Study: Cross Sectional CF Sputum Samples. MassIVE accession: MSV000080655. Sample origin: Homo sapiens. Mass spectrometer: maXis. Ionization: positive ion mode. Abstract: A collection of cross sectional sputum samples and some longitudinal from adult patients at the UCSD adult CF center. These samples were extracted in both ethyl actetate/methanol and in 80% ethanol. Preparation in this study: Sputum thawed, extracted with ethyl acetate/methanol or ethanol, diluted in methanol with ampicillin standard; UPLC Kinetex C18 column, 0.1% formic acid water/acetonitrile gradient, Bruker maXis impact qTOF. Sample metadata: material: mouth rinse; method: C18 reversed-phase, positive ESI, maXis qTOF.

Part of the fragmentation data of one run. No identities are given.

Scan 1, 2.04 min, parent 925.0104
S (20-100%):
922.0154 / 923.0098
W (0-5%):
922.1234 / 920.0027 / 920.1886 / 731.2151 / 902.2717 / 919.1649 / 833.2045 / 323.1850 / 565.5177 / 603.9838 / 688.2645 / 925.0125 / 740.6633 / 473.9601 / 561.9824 / 712.5060

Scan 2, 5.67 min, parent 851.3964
S (20-100%):
437.1955 / 438.1996
M (5-20%):
808.9965 / 261.1573 / 639.1331 / 485.2569 / 135.0054 / 520.8994 / 581.8531 / 623.9067 / 156.2025 / 135.1502 / 439.2106 / 748.8489 / 785.9515 / 157.0011 / 440.9830 / 713.7740

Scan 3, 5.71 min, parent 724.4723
S (20-100%):
437.1943 / 438.1971
M (5-20%):
384.7246 / 412.7697 / 484.7838 / 195.0597 / 233.1808 / 599.1851 / 254.9397 / 376.2404 / 474.1888 / 658.1841 / 135.1062 / 444.9659 / 148.9616 / 228.1809 / 705.0039 / 188.9201

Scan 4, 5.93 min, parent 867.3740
S (20-100%):
453.1678 / 454.1727 / 437.1918
M (5-20%):
456.1691 / 455.1752 / 439.2024 / 464.9887 / 579.0048 / 423.1179 / 397.4074 / 766.2274 / 315.9678 / 450.4395 / 573.0790 / 262.0357 / 815.1378 / 583.6829 / 379.9330

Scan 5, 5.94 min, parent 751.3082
S (20-100%):
437.1939 / 438.1971
M (5-20%):
439.2059 / 337.1029 / 629.8360 / 375.1511 / 677.1190 / 333.3276 / 255.1183 / 140.0684 / 177.0154 / 307.9694 / 457.1984 / 397.8951 / 200.0364 / 674.1478 / 279.0563 / 328.0569

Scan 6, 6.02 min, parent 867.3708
S (20-100%):
453.1682 / 454.1708
M (5-20%):
455.1781
W (0-5%):
437.1933 / 708.8328 / 288.7219 / 456.1640 / 434.7973 / 435.1414 / 456.8276 / 528.0744 / 605.5449 / 720.9459 / 408.8616 / 408.2709 / 453.7142 / 433.7699 / 439.3815

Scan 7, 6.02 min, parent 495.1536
S (20-100%):
437.1928
M (5-20%):
251.0707 / 361.1183 / 234.1230 / 98.9753 / 356.9185 / 431.0251 / 210.8598 / 234.8779 / 438.2321 / 135.0023 / 244.8902 / 374.1113 / 82.9408 / 437.0677 / 150.9627 / 447.2083 / 437.2488

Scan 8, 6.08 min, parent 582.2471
S (20-100%):
437.1939 / 438.1979
M (5-20%):
545.5162 / 233.9893 / 437.2576 / 393.1856 / 135.0093 / 338.1021 / 340.0459 / 389.0340 / 414.8650 / 420.0395 / 440.2029 / 211.1140 / 269.0746 / 301.1794 / 543.0628 / 263.0628

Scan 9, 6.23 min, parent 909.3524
S (20-100%):
437.1943 / 495.1468 / 438.1989
M (5-20%):
439.2017 / 499.1639 / 499.7675
W (0-5%):
491.1699 / 365.1154 / 870.0051 / 266.8457 / 496.1535 / 675.8672 / 309.9644 / 592.5818 / 783.0406 / 832.1667 / 509.1386 / 492.1371

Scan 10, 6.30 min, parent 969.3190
S (20-100%):
437.1949 / 438.2018
M (5-20%):
513.1177 / 512.1155 / 553.1344 / 694.0919 / 569.0927 / 142.9447 / 513.1480 / 551.1332 / 90.0534 / 160.9539 / 308.0423 / 438.2743 / 441.1923 / 783.3464 / 416.7262 / 439.1941

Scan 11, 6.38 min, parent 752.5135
S (20-100%):
437.1938 / 337.1052 / 338.3032 / 438.1975
M (5-20%):
339.3121 / 338.1036 / 439.1929 / 382.9373 / 435.1882 / 404.9360 / 435.9879 / 276.0255 / 318.1973 / 336.2259 / 533.1667 / 335.1514 / 542.6505 / 142.9365

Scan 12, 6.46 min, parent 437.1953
S (20-100%):
437.1934 / 303.1228
M (5-20%):
135.0787 / 169.0438 / 353.1543 / 90.9687 / 133.0578 / 103.0348 / 393.1660 / 338.1096 / 321.1476 / 304.1174 / 352.1426 / 419.1886 / 177.0152 / 227.1884 / 303.8003 / 259.0992

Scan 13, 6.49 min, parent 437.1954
S (20-100%):
437.1949 / 303.1182
M (5-20%):
259.0909 / 137.0986 / 169.0455 / 175.0372 / 132.9593 / 301.0487 / 327.0960 / 304.1329 / 420.1908 / 308.3287 / 80.9472 / 304.1204 / 116.0043 / 322.0355 / 321.2298 / 236.8843

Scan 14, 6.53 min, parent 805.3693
S (20-100%):
437.1967
M (5-20%):
438.1975 / 408.0912 / 449.1073 / 380.7782 / 491.7388 / 184.0722 / 369.9252 / 555.9719 / 677.0673 / 391.1549 / 575.6661 / 275.1449 / 308.8806 / 390.1884 / 222.1235 / 362.2837 / 475.2384

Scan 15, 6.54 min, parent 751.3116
S (20-100%):
437.1949 / 438.1977 / 337.1146
M (5-20%):
184.0776 / 385.2172 / 438.2498 / 439.1997 / 552.1350 / 437.2859 / 349.8267 / 573.1600 / 635.0954 / 436.2836 / 339.3248 / 251.1868 / 481.8615 / 663.0708 / 331.0124

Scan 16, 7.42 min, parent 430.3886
S (20-100%):
174.1469 / 430.3885 / 297.2726 / 412.3701 / 97.0996 / 178.0878 / 243.9049 / 156.1404 / 112.1127 / 198.9689 / 116.1016 / 182.1564 / 428.3506 / 157.1082 / 174.1884 / 311.2847 / 236.9695 / 109.1003

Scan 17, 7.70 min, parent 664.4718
S (20-100%):
664.4681 / 110.0701 / 332.0546 / 243.0090 / 473.1471 / 176.0618 / 259.9256 / 319.9057 / 335.0026 / 326.6539 / 134.0188 / 260.9522 / 132.9868 / 320.2329 / 337.1169 / 136.0578 / 227.9623 / 393.2530

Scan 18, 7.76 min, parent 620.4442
S (20-100%):
620.4437 / 275.1482 / 226.9521 / 393.9596 / 350.9095 / 123.0429 / 355.8761 / 103.0047 / 403.9654 / 364.9676 / 445.0470 / 505.7453 / 390.2787 / 558.0266 / 422.9176 / 514.7305 / 176.0620 / 178.0140

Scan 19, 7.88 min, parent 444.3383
S (20-100%):
444.3358 / 200.9001
M (5-20%):
123.0802 / 167.0071 / 135.0001 / 255.1940 / 279.1222 / 442.4038 / 128.9036 / 298.2713 / 147.8623 / 157.0137 / 293.2832 / 261.1318 / 175.0292 / 371.1989 / 323.8464 / 242.9312

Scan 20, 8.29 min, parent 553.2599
S (20-100%):
553.2546 / 135.0002
M (5-20%):
261.9937 / 418.1475 / 162.0529 / 313.8756 / 220.0099 / 229.0741 / 419.1850 / 207.1041 / 176.0618 / 511.0158 / 144.9831 / 230.9917 / 129.0504 / 309.2963 / 421.2182 / 478.5677

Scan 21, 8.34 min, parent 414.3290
S (20-100%):
414.3267 / 195.9687 / 311.2883 / 184.0744 / 177.0679 / 300.1451 / 359.3073 / 342.6902 / 159.0753 / 182.9676 / 377.0547 / 228.9715 / 297.2523 / 217.1060 / 331.2106
M (5-20%):
174.1360 / 333.7733

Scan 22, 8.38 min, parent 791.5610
S (20-100%):
605.5511 / 184.0720 / 606.5533
M (5-20%):
220.0125 / 341.3086 / 64.0681 / 85.1036 / 462.0259 / 95.0867 / 518.2531 / 607.5658 / 280.8451 / 331.3915 / 107.0893 / 250.9341 / 343.3198 / 233.0246 / 244.9306

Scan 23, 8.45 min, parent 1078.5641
S (20-100%):
531.2759 / 532.2808 / 553.2593 / 119.0845
M (5-20%):
397.2031 / 533.2845 / 554.2648 / 263.1288 / 133.0652 / 411.1805 / 398.2014
W (0-5%):
307.1212 / 120.0884 / 548.3005 / 253.1588 / 549.3059 / 308.1166 / 261.1113

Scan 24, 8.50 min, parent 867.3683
S (20-100%):
553.2546 / 554.2578 / 184.0773
M (5-20%):
337.1071 / 605.5541 / 737.5581 / 97.1036 / 332.3442 / 140.0682 / 691.3237 / 321.2793 / 519.2620 / 168.0337 / 190.9230 / 605.4697 / 255.8805 / 730.7150 / 338.1899

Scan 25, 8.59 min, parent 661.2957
S (20-100%):
659.2885
M (5-20%):
661.2984 / 659.3613
W (0-5%):
135.0024 / 175.0002 / 585.2677 / 392.1653 / 361.1525 / 340.9116 / 617.7996 / 641.3416 / 280.8985 / 410.0927 / 133.0623 / 584.3015 / 659.4918 / 393.9664 / 175.0370

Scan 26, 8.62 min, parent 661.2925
S (20-100%):
659.2858
M (5-20%):
337.0991 / 424.8855 / 103.0368 / 119.0861 / 148.0339 / 128.9555 / 130.0821 / 214.8332 / 283.1209 / 298.0241 / 389.2968 / 175.1265 / 196.8576 / 256.8194 / 640.3201 / 152.9600 / 228.1872

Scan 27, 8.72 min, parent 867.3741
S (20-100%):
553.2643 / 605.5518 / 337.1094 / 554.2592 / 214.8483
M (5-20%):
605.6292 / 184.0742 / 399.1374 / 99.1181 / 563.7756 / 339.1711 / 603.5306 / 233.0238 / 168.0392 / 191.0168 / 810.6719 / 498.7997 / 526.0905

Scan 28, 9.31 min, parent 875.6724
S (20-100%):
184.0725
M (5-20%):
815.5790 / 185.0755 / 875.6716 / 162.0529 / 233.9226 / 473.1038 / 531.5069 / 260.9361 / 496.8962 / 86.0950 / 517.9326 / 135.0025 / 757.6557 / 607.5704 / 162.0757 / 536.8181 / 143.0108

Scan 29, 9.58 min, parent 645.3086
S (20-100%):
643.2912 / 645.3066
M (5-20%):
643.5793 / 508.3683 / 254.8230 / 142.9700 / 391.2728 / 266.8459 / 353.2146 / 165.0376 / 244.0204 / 328.1541 / 184.8889 / 402.7156 / 215.0609 / 230.9768 / 233.0209 / 355.8872

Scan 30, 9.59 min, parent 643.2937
S (20-100%):
643.2927
M (5-20%):
511.1890 / 165.0296 / 279.1174
W (0-5%):
445.1004 / 64.0363 / 233.0293 / 272.2042 / 567.0357 / 519.2675 / 353.1873 / 121.1033 / 216.9274 / 371.1604 / 584.1908 / 269.1951 / 271.9910 / 623.3140
